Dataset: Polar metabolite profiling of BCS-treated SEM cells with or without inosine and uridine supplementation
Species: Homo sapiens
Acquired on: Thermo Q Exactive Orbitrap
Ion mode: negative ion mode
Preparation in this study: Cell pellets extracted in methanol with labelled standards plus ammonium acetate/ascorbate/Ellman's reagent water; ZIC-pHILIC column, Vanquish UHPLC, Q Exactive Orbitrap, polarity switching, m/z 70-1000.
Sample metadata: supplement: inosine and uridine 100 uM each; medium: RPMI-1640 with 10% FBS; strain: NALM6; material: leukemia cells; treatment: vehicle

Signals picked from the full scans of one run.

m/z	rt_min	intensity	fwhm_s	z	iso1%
261.025	14.18	3.6e4	31	-	-
445.062	14.18	3.6e4	19	-	-
149.010	14.20	1.0e5	16	-	-
218.945	14.20	3.6e4	19	-	-
277.056	14.22	3.2e5	17	1	12
442.962	14.22	3.7e4	17	-	-
263.041	14.22	3.6e4	26	-	-
456.024	14.24	6.5e4	17	-	-
401.036	14.24	3.2e4	8	-	-
461.057	14.24	3.0e4	18	-	-
254.982	14.26	1.5e6	18	1	6
213.041	14.26	5.1e4	24	-	-
479.049	14.26	3.3e4	11	-	-
288.987	14.26	2.9e4	8	-	-
270.976	14.28	5.0e4	19	-	-
394.930	14.28	3.5e4	17	-	-
504.930	14.28	3.3e4	24	-	-
185.119	14.28	2.6e4	12	-	-
164.029	14.28	2.6e4	18	-	-
119.000	14.30	4.3e5	14	-	-
112.939	14.30	6.8e4	24	-	-
197.997	14.30	5.5e4	13	-	-
190.984	14.30	4.8e4	13	-	-
252.966	14.30	3.9e4	16	-	-
136.893	14.30	3.7e4	26	-	-
228.161	14.30	3.4e4	10	-	-
156.003	14.30	2.9e4	11	-	-
184.980	14.32	4.1e4	126	-	-
211.984	14.32	2.9e4	13	-	-
211.019	14.34	3.1e4	23	-	-
150.003	14.34	2.9e4	45	-	-
236.912	14.34	2.7e4	13	-	-
129.021	14.36	1.8e6	8	-	-
117.930	14.36	5.1e4	78	-	-
259.009	14.36	3.1e4	11	-	-
258.008	14.36	2.9e4	19	-	-
151.041	14.36	2.8e4	29	-	-
126.906	14.36	2.7e4	32	-	-
216.052	14.36	2.7e4	11	-	-
282.993	14.38	4.9e4	57	-	-
